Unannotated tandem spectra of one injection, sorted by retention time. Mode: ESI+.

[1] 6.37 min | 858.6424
No.	Ion m/z	Int.
1	397.3047	52
2	398.3049	14
3	408.3071	5
4	413.2658	6
5	413.2974	9
6	415.3156	94
7	416.3158	26
8	466.3483	6
9	468.3615	100
10	469.3691	17
11	473.3170	11

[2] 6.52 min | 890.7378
No.	Ion m/z	Int.
1	113.0591	6
2	181.0901	7
3	187.1422	7
4	245.1028	6
5	255.1248	6
6	293.2064	6
7	321.2456	5
8	339.2739	6
9	355.2650	12
10	361.2340	5
11	383.3296	87
12	384.2933	5
13	384.3344	27
14	401.3414	100
15	402.2849	9
16	402.3361	39
17	403.1967	5
18	403.3375	7
19	417.3365	6
20	419.3074	8
21	419.3511	9
22	420.3550	17
23	437.2277	5
24	437.3542	12
25	453.2104	8
26	454.2666	5
27	454.3904	71
28	455.3407	8
29	455.3871	25
30	459.3401	17
31	460.3188	5
32	464.2531	5
33	472.2165	7
34	483.2940	6
35	499.2655	6
36	499.7262	6

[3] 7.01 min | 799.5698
No.	Ion m/z	Int.
1	351.2426	6
2	353.2434	6
3	355.2626	100
4	356.2645	35
5	357.2705	6
6	373.2745	15
7	727.5329	8

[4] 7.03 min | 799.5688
No.	Ion m/z	Int.
1	245.1566	8
2	277.2092	4
3	319.2483	5
4	327.1199	4
5	337.2414	7
6	355.2597	100
7	356.2617	27
8	357.2714	8
9	373.2739	18
10	374.2718	4
11	375.2805	5
12	421.2311	7
13	709.5143	6
14	727.5248	8
15	746.5280	5

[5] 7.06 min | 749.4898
No.	Ion m/z	Int.
1	146.9838	12
2	150.0623	4
3	163.1241	4
4	199.1140	5
5	317.1119	4
6	321.1416	8
7	351.2470	10
8	353.2539	4
9	419.2465	7
10	421.2284	100
11	422.2314	31
12	423.2387	5
13	435.3097	5
14	604.3419	4

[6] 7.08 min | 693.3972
No.	Ion m/z	Int.
1	207.1002	4
2	349.2371	9
3	351.1793	4
4	351.2479	49
5	352.2538	10
6	363.2090	4
7	365.1350	100
8	365.1848	4
9	366.1383	18

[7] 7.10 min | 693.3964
No.	Ion m/z	Int.
1	123.0427	4
2	124.0579	5
3	129.0514	5
4	144.0417	5
5	163.1414	4
6	167.1412	5
7	169.0867	4
8	189.0617	6
9	198.1442	5
10	237.1100	4
11	240.1152	5
12	245.2213	4
13	263.1430	5
14	265.1329	5
15	279.1426	4
16	295.1196	4
17	325.1746	4
18	333.0669	5
19	349.2268	9
20	350.2396	5
21	351.1392	7
22	351.1690	5
23	351.2477	62
24	352.2481	8
25	353.1468	9
26	365.1310	100
27	366.1359	22
28	367.1862	4
29	379.2207	5
30	484.2701	5

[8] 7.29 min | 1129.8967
No.	Ion m/z	Int.
1	341.2822	8
2	359.2925	100
3	360.2958	26
4	735.5901	6
5	753.5999	10
6	754.6046	5

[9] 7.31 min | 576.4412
No.	Ion m/z	Int.
1	95.0832	12
2	121.0689	9
3	123.1155	9
4	149.1339	14
5	151.1123	7
6	151.1541	6
7	155.1063	5
8	169.1178	10
9	177.1628	8
10	189.1647	9
11	195.1377	10
12	201.1132	11
13	205.0829	5
14	205.1509	11
15	209.1560	7
16	219.1782	7
17	223.1680	14
18	245.2236	11
19	249.1164	6
20	249.1827	15
21	250.1859	5
22	259.2072	5
23	263.1960	18
24	291.2281	6
25	297.1214	6
26	301.1438	27
27	323.2701	6
28	341.2794	20
29	359.2910	94
30	360.2903	24
31	367.3316	10
32	381.2696	24
33	382.2802	10
34	399.2819	100
35	400.2850	38
36	401.2888	5

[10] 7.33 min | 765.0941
No.	Ion m/z	Int.
1	195.1357	4
2	341.2869	14
3	359.2931	84
4	360.2943	27
5	361.3022	4
6	381.2716	18
7	399.2864	100
8	400.2897	25
9	401.2921	4

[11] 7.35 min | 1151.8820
No.	Ion m/z	Int.
1	197.1255	6
2	217.0882	5
3	357.1538	6
4	399.2850	100
5	400.2873	20
6	401.2885	10
7	403.1938	5
8	577.3870	5
9	613.3073	7
10	635.2950	5
11	687.4209	4
12	758.5682	4
13	775.6008	4

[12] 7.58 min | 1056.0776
No.	Ion m/z	Int.
1	322.2137	8
2	329.1764	12
3	346.1705	15
4	393.2463	29
5	403.1922	14
6	496.2615	9
7	516.2747	17
8	530.3006	12
9	567.2787	11
10	587.3195	9
11	602.2852	14
12	609.3413	9
13	644.3365	8
14	673.3354	20
15	674.3195	9
16	696.3817	11
17	698.3860	53
18	699.3923	18
19	700.3947	10
20	791.4512	24
21	792.4450	15
22	809.4623	26
23	811.4698	34
24	812.4755	12
25	813.4625	11
26	843.4385	8
27	860.4561	10
28	922.5419	100
29	923.5466	60
30	924.5366	17
31	925.5430	8
32	973.5110	15
33	974.5167	10
34	1027.5551	9
35	1036.5897	11
36	1056.0865	22

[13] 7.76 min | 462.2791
No.	Ion m/z	Int.
1	79.0576	4
2	95.0856	5
3	125.0869	4
4	137.0974	12
5	147.0451	4
6	149.0565	4
7	149.1338	4
8	150.1377	4
9	165.0904	100
10	166.0914	14
11	175.1127	4
12	181.1217	11
13	183.0631	4
14	185.1350	6
15	191.1035	5
16	192.1355	6
17	205.1398	4
18	208.1292	8
19	209.1322	6
20	221.1167	6
21	225.0666	6
22	226.1446	6
23	227.1530	5
24	238.0871	4
25	241.1952	4
26	289.1216	4
27	289.2187	5
28	290.1376	12
29	350.1726	4
30	402.2555	9
31	462.2772	13

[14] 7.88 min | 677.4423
No.	Ion m/z	Int.
1	103.0448	5
2	104.0873	5
3	114.0888	5
4	123.0426	15
5	137.0966	6
6	139.0375	8
7	150.0703	5
8	151.0365	6
9	153.0308	7
10	165.0926	6
11	178.0951	5
12	183.1068	5
13	195.0972	10
14	209.0751	5
15	227.0926	6
16	239.1319	6
17	241.1385	5
18	251.1203	7
19	267.1151	6
20	278.2155	9
21	283.1296	5
22	313.1575	5
23	314.3120	5
24	323.1470	8
25	335.2588	5
26	339.1513	5
27	341.1582	7
28	357.1641	6
29	361.2708	6
30	371.0069	6
31	374.1767	5
32	403.3299	7
33	455.2757	6
34	619.3409	6
35	642.3679	7
36	677.4436	100

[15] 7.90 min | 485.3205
No.	Ion m/z	Int.
1	96.0906	7
2	99.0410	5
3	107.0850	5
4	113.0605	8
5	121.0586	6
6	123.0405	10
7	134.1045	7
8	161.0969	7
9	163.0677	5
10	165.0794	6
11	179.1046	6
12	181.0781	5
13	183.1052	6
14	193.0704	6
15	195.0960	12
16	211.0883	6
17	218.1105	7
18	223.0967	6
19	236.0974	5
20	236.1249	6
21	249.1675	8
22	255.1317	5
23	266.1403	7
24	267.1126	5
25	279.1100	6
26	282.1281	6
27	283.1158	6
28	293.1628	5
29	323.1381	6
30	397.2650	95
31	398.2733	13
32	399.2584	5
33	431.1734	6
34	483.3193	6
35	483.3509	8
36	485.3174	100

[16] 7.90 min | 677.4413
No.	Ion m/z	Int.
1	103.0390	7
2	112.1134	6
3	127.1135	5
4	169.0231	6
5	197.0726	5
6	211.0965	6
7	216.0156	5
8	237.1030	6
9	247.0564	6
10	253.1057	5
11	283.1347	5
12	287.1123	5
13	291.1271	5
14	291.2184	5
15	323.1462	6
16	335.2263	9
17	337.1809	6
18	337.2621	6
19	338.1674	7
20	341.1728	5
21	347.1933	5
22	357.2830	7
23	361.2643	7
24	365.1572	5
25	370.1618	5
26	377.2081	5
27	419.3126	6
28	675.4688	7
29	677.4413	100

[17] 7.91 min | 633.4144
No.	Ion m/z	Int.
1	101.0595	5
2	107.0843	7
3	123.0789	4
4	129.0692	4
5	134.0878	4
6	149.1252	4
7	150.0620	5
8	173.0541	5
9	174.0814	5
10	179.0978	4
11	185.1308	6
12	193.0842	7
13	211.0978	5
14	214.1621	13
15	217.1094	4
16	223.1399	4
17	230.1131	4
18	233.1551	5
19	237.1085	4
20	238.0999	4
21	251.1188	4
22	260.1671	14
23	278.1062	5
24	278.1813	5
25	279.1148	5
26	323.1390	4
27	325.1023	4
28	325.1517	5
29	339.2001	4
30	343.1628	4
31	402.1806	6
32	411.1255	4
33	455.3171	4
34	574.3286	9
35	631.4182	4
36	633.4130	100

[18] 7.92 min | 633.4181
No.	Ion m/z	Int.
1	87.0471	5
2	111.0008	5
3	123.0816	4
4	133.0969	4
5	151.0315	4
6	153.0852	5
7	163.1084	4
8	173.0934	5
9	173.1346	5
10	195.0947	5
11	197.0739	4
12	214.1575	8
13	222.1362	5
14	231.1000	4
15	233.1535	15
16	239.0885	4
17	246.1427	8
18	260.1633	16
19	278.1731	9
20	280.1538	8
21	281.1212	5
22	327.1312	4
23	334.1944	4
24	338.1918	5
25	421.2530	4
26	433.1959	4
27	447.3076	4
28	456.2929	4
29	461.3394	4
30	485.3259	9
31	514.3129	5
32	568.4797	5
33	574.3280	8
34	575.3385	4
35	575.4062	6
36	633.4163	100

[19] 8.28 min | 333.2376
No.	Ion m/z	Int.
1	150.0885	8
2	152.1061	9
3	194.0804	10
4	195.0891	13
5	209.1026	4
6	224.1263	100

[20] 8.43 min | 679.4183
No.	Ion m/z	Int.
1	101.0563	3
2	113.0594	2
3	124.0501	3
4	125.0580	3
5	126.0225	3
6	159.1129	3
7	163.0795	3
8	165.1111	2
9	196.0700	3
10	203.0316	3
11	209.0838	3
12	221.1078	2
13	233.1103	3
14	237.1095	2
15	255.1153	3
16	267.1213	3
17	321.1378	3
18	324.1862	3
19	325.1596	3
20	325.1885	2
21	326.2115	3
22	333.2369	5
23	337.1607	5
24	346.0620	2
25	349.1967	2
26	353.1469	2
27	355.2602	2
28	365.1442	3
29	367.1644	3
30	389.2682	3
31	407.1927	3
32	415.1727	2
33	417.1896	3
34	430.3002	2
35	509.3298	2
36	679.4177	100

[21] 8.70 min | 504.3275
No.	Ion m/z	Int.
1	95.0859	6
2	97.0673	6
3	110.1073	8
4	115.0569	6
5	137.0565	6
6	162.1329	10
7	163.1069	8
8	165.0937	5
9	182.1267	7
10	189.0450	7
11	190.1224	21
12	208.1381	6
13	209.1112	7
14	209.1413	7
15	216.0936	8
16	233.1108	6
17	236.1244	45
18	249.1103	6
19	250.1082	6
20	252.1196	15
21	253.0924	6
22	254.1341	30
23	255.1355	7
24	275.0766	6
25	295.2441	5
26	317.2009	6
27	332.1793	31
28	346.2659	6
29	377.2036	7
30	388.2415	7
31	392.1964	18
32	442.2745	6
33	444.3025	37
34	445.3027	10
35	447.2631	6
36	504.3257	100

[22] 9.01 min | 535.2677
No.	Ion m/z	Int.
1	113.1095	4
2	123.0381	4
3	153.0883	4
4	161.1291	6
5	163.0760	4
6	181.0440	5
7	182.1211	4
8	197.0841	4
9	207.0975	10
10	215.1789	3
11	221.1082	4
12	233.1120	3
13	235.1294	4
14	241.0507	4
15	248.1199	4
16	253.0664	4
17	267.0764	3
18	267.1180	5
19	271.1061	4
20	287.0262	3
21	309.1680	4
22	319.2154	3
23	329.1499	12
24	350.1638	4
25	435.2541	17
26	445.3328	3
27	447.2144	11
28	448.2132	4
29	461.2487	3
30	462.2350	3
31	506.2267	6
32	507.2696	13
33	508.2493	4
34	508.2835	6
35	533.3907	4
36	535.2701	100

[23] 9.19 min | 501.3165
No.	Ion m/z	Int.
1	107.0505	9
2	111.0475	4
3	125.0591	5
4	126.0948	4
5	137.0551	6
6	137.0939	5
7	163.1124	7
8	176.1127	6
9	180.0690	5
10	180.1067	6
11	181.0827	4
12	183.0633	4
13	187.0836	4
14	193.0786	5
15	199.0955	6
16	207.0608	6
17	219.1390	4
18	222.0835	4
19	223.0913	5
20	237.1130	8
21	239.1217	5
22	265.1082	4
23	269.2227	5
24	279.1196	11
25	283.1561	4
26	311.1797	4
27	321.1646	6
28	332.2563	5
29	342.1553	5
30	368.2476	4
31	369.1710	4
32	385.1815	5
33	501.3159	100

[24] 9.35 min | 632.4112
No.	Ion m/z	Int.
1	97.0233	6
2	121.0550	7
3	123.0426	6
4	169.1576	7
5	181.0824	15
6	195.1016	8
7	197.0777	19
8	206.0509	8
9	209.0777	26
10	212.1005	7
11	215.0669	7
12	219.0995	7
13	231.1162	7
14	233.1059	19
15	237.1074	13
16	243.1762	7
17	251.0873	9
18	251.1295	7
19	262.1441	17
20	279.1596	8
21	291.1346	8
22	293.1761	16
23	294.1180	7
24	307.1516	8
25	308.1540	11
26	321.2035	10
27	349.1894	6
28	351.1081	7
29	383.1696	9
30	520.2870	7
31	572.3912	32
32	573.3924	8
33	575.3338	7
34	629.4699	11
35	630.3798	18
36	632.4075	100

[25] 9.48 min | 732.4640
No.	Ion m/z	Int.
1	99.0452	6
2	101.0982	6
3	181.0855	14
4	184.0720	25
5	193.0849	7
6	197.0710	8
7	197.1169	6
8	223.1656	8
9	247.0966	8
10	260.1635	22
11	267.1190	12
12	277.1443	7
13	283.1147	7
14	285.1462	6
15	288.1566	14
16	306.1707	32
17	307.1738	9
18	308.1623	6
19	311.1454	8
20	327.1342	7
21	335.2043	8
22	335.2522	6
23	343.2010	6
24	369.1513	6
25	369.1753	10
26	379.1687	6
27	387.1984	6
28	391.1389	6
29	399.1948	9
30	445.3685	9
31	463.3172	7
32	552.4441	6
33	560.3196	17
34	672.4541	18
35	673.4417	9
36	732.4618	100

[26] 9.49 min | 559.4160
No.	Ion m/z	Int.
1	123.0404	9
2	125.1321	6
3	134.1074	7
4	163.0764	7
5	177.0870	100
6	178.0872	11
7	179.0642	9
8	179.0954	6
9	181.0835	22
10	183.0616	9
11	193.1177	32
12	194.1144	7
13	194.1348	6
14	197.0795	10
15	221.0359	6
16	221.1100	13
17	236.1247	8
18	249.0910	6
19	251.0984	6
20	253.1109	14
21	255.1218	6
22	297.1255	7
23	309.2004	11
24	313.1549	12
25	315.1628	7
26	325.1910	6
27	338.2427	9
28	341.1550	10
29	413.2783	8
30	414.2843	7
31	418.2452	6
32	448.2256	6
33	448.2651	21
34	449.2653	6
35	501.3871	9
36	557.4066	7

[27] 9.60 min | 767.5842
No.	Ion m/z	Int.
1	111.0815	6
2	137.0626	13
3	145.0492	11
4	163.0364	7
5	181.0804	15
6	184.0713	10
7	185.0687	6
8	189.1641	11
9	195.0982	9
10	196.0649	12
11	221.1524	8
12	247.1713	7
13	249.1794	6
14	255.1190	11
15	258.1531	6
16	259.1236	6
17	265.1755	6
18	271.1523	7
19	277.1405	7
20	283.1622	6
21	321.2418	8
22	323.1409	10
23	325.1606	8
24	329.1507	10
25	339.2721	11
26	340.2726	6
27	352.1730	6
28	357.2764	100
29	358.2831	31
30	363.1737	12
31	421.2552	9
32	423.1595	7
33	441.2109	7
34	532.3411	11
35	560.4449	6
36	663.4933	8

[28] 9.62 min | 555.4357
No.	Ion m/z	Int.
1	123.0428	13
2	162.1277	7
3	165.1677	10
4	179.0665	13
5	181.0830	15
6	181.1201	10
7	182.0902	7
8	188.1079	7
9	190.1221	38
10	191.1248	9
11	193.0841	9
12	197.0784	13
13	206.1169	9
14	208.1325	28
15	209.0735	7
16	209.0948	7
17	218.1112	14
18	221.0757	11
19	234.1114	24
20	235.1238	12
21	236.1230	61
22	237.1091	12
23	247.0935	9
24	250.1060	7
25	252.1238	31
26	253.1044	11
27	254.1366	100
28	255.1399	11
29	303.1575	12
30	304.1618	9
31	307.1428	7
32	327.1096	7
33	386.2291	12
34	427.1944	8
35	446.2529	10
36	498.3464	20

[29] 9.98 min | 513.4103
No.	Ion m/z	Int.
1	91.0578	5
2	121.0635	4
3	123.0451	6
4	141.0894	5
5	149.1315	4
6	151.1460	4
7	153.0788	4
8	164.0864	4
9	165.0897	4
10	175.1523	4
11	181.0776	10
12	182.0837	4
13	183.0604	6
14	192.0724	4
15	195.0921	6
16	197.0733	4
17	203.1399	4
18	207.0982	4
19	211.0889	5
20	220.1063	4
21	222.0827	4
22	224.0981	4
23	237.0677	4
24	239.0943	4
25	265.1384	5
26	267.1178	7
27	279.1494	4
28	282.1020	5
29	296.1268	4
30	297.1960	4
31	309.1686	4
32	322.1777	4
33	353.1562	5
34	409.2160	5
35	457.3131	4
36	513.4145	100

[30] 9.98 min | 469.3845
No.	Ion m/z	Int.
1	91.0579	4
2	107.0874	4
3	111.0838	5
4	122.1050	4
5	123.0415	5
6	136.1203	4
7	137.0553	11
8	138.1358	5
9	139.0766	4
10	147.1165	4
11	153.0896	4
12	161.0932	6
13	180.0670	4
14	180.1079	4
15	193.0910	6
16	195.1383	4
17	209.0792	7
18	211.0853	4
19	221.1087	5
20	236.1282	4
21	250.1136	5
22	256.0923	4
23	265.1072	5
24	281.1382	4
25	283.1138	5
26	293.1065	4
27	335.2213	5
28	469.3836	100

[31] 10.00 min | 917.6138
No.	Ion m/z	Int.
1	259.1672	7
2	415.1746	100
3	416.1771	25
4	417.1834	6
5	433.1873	4
6	471.2372	80
7	472.2401	26
8	473.2417	4
9	527.3002	81
10	528.3035	40
11	529.3078	7
12	563.2283	21
13	564.2310	9
14	565.2388	6
15	581.2386	54
16	582.2415	14
17	583.2455	4
18	583.3635	6
19	619.2911	16
20	620.2914	5
21	637.3002	34
22	638.2986	13
23	639.3066	7
24	675.3566	18
25	676.3526	6
26	693.3623	19
27	694.3694	10
28	695.3743	4
29	731.4140	17
30	732.4175	7
31	749.4272	11
32	750.4370	5

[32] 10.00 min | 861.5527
No.	Ion m/z	Int.
1	163.1083	5
2	205.1188	6
3	267.1185	4
4	415.1758	100
5	416.1812	19
6	471.2387	67
7	472.2390	25
8	473.2373	10
9	527.3015	63
10	528.3077	19
11	563.2265	15
12	564.2496	5
13	581.2433	31
14	582.2465	11
15	583.3564	9
16	619.2952	9
17	620.2999	7
18	637.3082	16
19	638.3079	6
20	675.3576	10
21	676.3641	6
22	693.3643	9
23	731.4239	12
24	732.4297	5
25	733.4203	6
26	861.5648	5

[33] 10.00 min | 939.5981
No.	Ion m/z	Int.
1	167.1042	3
2	220.1823	2
3	268.1243	2
4	341.1954	2
5	376.2344	2
6	385.1258	3
7	415.1765	4
8	416.1744	3
9	417.1812	2
10	471.2436	2
11	471.2747	2
12	472.2479	6
13	475.3014	2
14	527.3042	5
15	529.3111	4
16	551.1984	2
17	584.3730	2
18	638.3159	2
19	639.3207	3
20	642.4347	2
21	643.4567	2
22	661.4036	3
23	694.3742	4
24	695.3527	2
25	696.3613	3
26	732.4238	4
27	750.4348	4
28	751.4460	3
29	807.5098	2
30	935.6379	2
31	937.5491	2
32	939.6048	100

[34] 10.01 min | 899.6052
No.	Ion m/z	Int.
1	133.0970	4
2	151.0723	4
3	183.1326	4
4	219.1740	47
5	220.1830	7
6	267.1284	4
7	289.1780	4
8	291.2153	4
9	329.1549	4
10	417.2158	4
11	435.3181	4
12	483.2639	5
13	493.2871	4
14	535.3405	4
15	539.2590	5
16	899.5983	100

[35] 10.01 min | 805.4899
No.	Ion m/z	Int.
1	121.0649	4
2	127.1131	4
3	152.0808	5
4	205.1168	4
5	209.1141	5
6	210.1209	5
7	243.1750	4
8	267.1343	5
9	297.1302	5
10	311.1072	4
11	321.2422	5
12	413.2085	10
13	415.1772	100
14	416.1845	20
15	417.2002	5
16	433.1887	12
17	461.4109	4
18	471.2367	67
19	472.2460	17
20	473.2467	6
21	527.3018	63
22	528.3007	22
23	529.3212	5
24	563.2365	18
25	581.2397	24
26	582.2426	8
27	619.2947	12
28	637.2960	11
29	638.3090	4
30	638.3879	5
31	675.3716	8
32	676.3505	5
33	701.5813	5
34	731.4136	12
35	803.5958	8
36	805.4966	6

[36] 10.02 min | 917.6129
No.	Ion m/z	Int.
1	219.1737	6
2	415.1733	80
3	416.1774	19
4	471.2372	91
5	472.2380	23
6	473.2408	5
7	527.2995	100
8	528.3020	36
9	529.3091	6
10	563.2277	25
11	564.2269	11
12	581.2379	52
13	582.2426	23
14	583.3594	9
15	584.3629	6
16	619.2905	18
17	620.2953	6
18	637.2994	35
19	638.3047	15
20	639.4186	6
21	675.3495	23
22	676.3603	9
23	693.3651	21
24	694.3656	13
25	731.4136	19
26	732.4203	10
27	749.4307	9
28	750.4286	4

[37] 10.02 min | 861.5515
No.	Ion m/z	Int.
1	149.0584	4
2	163.1099	8
3	220.1768	4
4	267.1215	4
5	415.1725	100
6	416.1789	27
7	417.1766	4
8	471.2347	90
9	472.2408	25
10	473.2441	6
11	527.2991	87
12	528.2985	32
13	529.3093	5
14	563.2210	23
15	564.2277	8
16	581.2368	36
17	582.2328	9
18	619.2822	13
19	620.2999	7
20	637.3027	20
21	638.3030	7
22	675.3529	11
23	676.3361	5
24	693.3582	9
25	694.3637	6
26	731.4152	17
27	732.4058	10
28	861.5577	10

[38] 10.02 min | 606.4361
No.	Ion m/z	Int.
1	217.1233	5
2	258.1497	7
3	276.1575	39
4	277.1588	8
5	280.1507	4
6	304.1527	20
7	322.1639	100
8	323.1658	15
9	388.2826	5
10	434.2894	17
11	435.2919	6
12	546.4131	6
13	606.4376	7

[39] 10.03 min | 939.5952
No.	Ion m/z	Int.
1	115.1118	2
2	179.1453	3
3	247.1669	2
4	329.1598	3
5	415.1662	2
6	416.1819	6
7	425.1793	3
8	456.1784	2
9	471.2436	3
10	472.2366	6
11	521.3623	2
12	527.2957	3
13	527.9518	3
14	528.3035	5
15	582.2344	5
16	620.2972	2
17	621.3268	2
18	638.3246	3
19	640.4409	3
20	678.3804	2
21	694.3594	3
22	695.3663	3
23	749.4361	3
24	751.4446	2
25	807.4648	2
26	934.6480	2
27	939.6002	100

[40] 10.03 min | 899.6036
No.	Ion m/z	Int.
1	113.0589	7
2	165.0544	3
3	178.0879	3
4	211.0975	4
5	219.1724	58
6	220.1765	9
7	223.0966	3
8	255.1147	3
9	262.1878	3
10	278.1772	3
11	285.1305	4
12	287.1757	4
13	297.1304	4
14	329.1603	5
15	361.2247	3
16	371.1855	4
17	397.2028	3
18	423.2043	3
19	439.2281	4
20	593.3956	4
21	897.6147	4
22	899.6047	100

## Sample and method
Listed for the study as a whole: Homo sapiens, Bacteria
MS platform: Orbitrap Fusion
Preparation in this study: Fecal samples; TMT MS3 quantitative proteomics on Orbitrap Fusion; metabolomics by LC-MS/MS on Bruker Maxis qTOF.
Title: UC Severity Multiomics MSV000082094
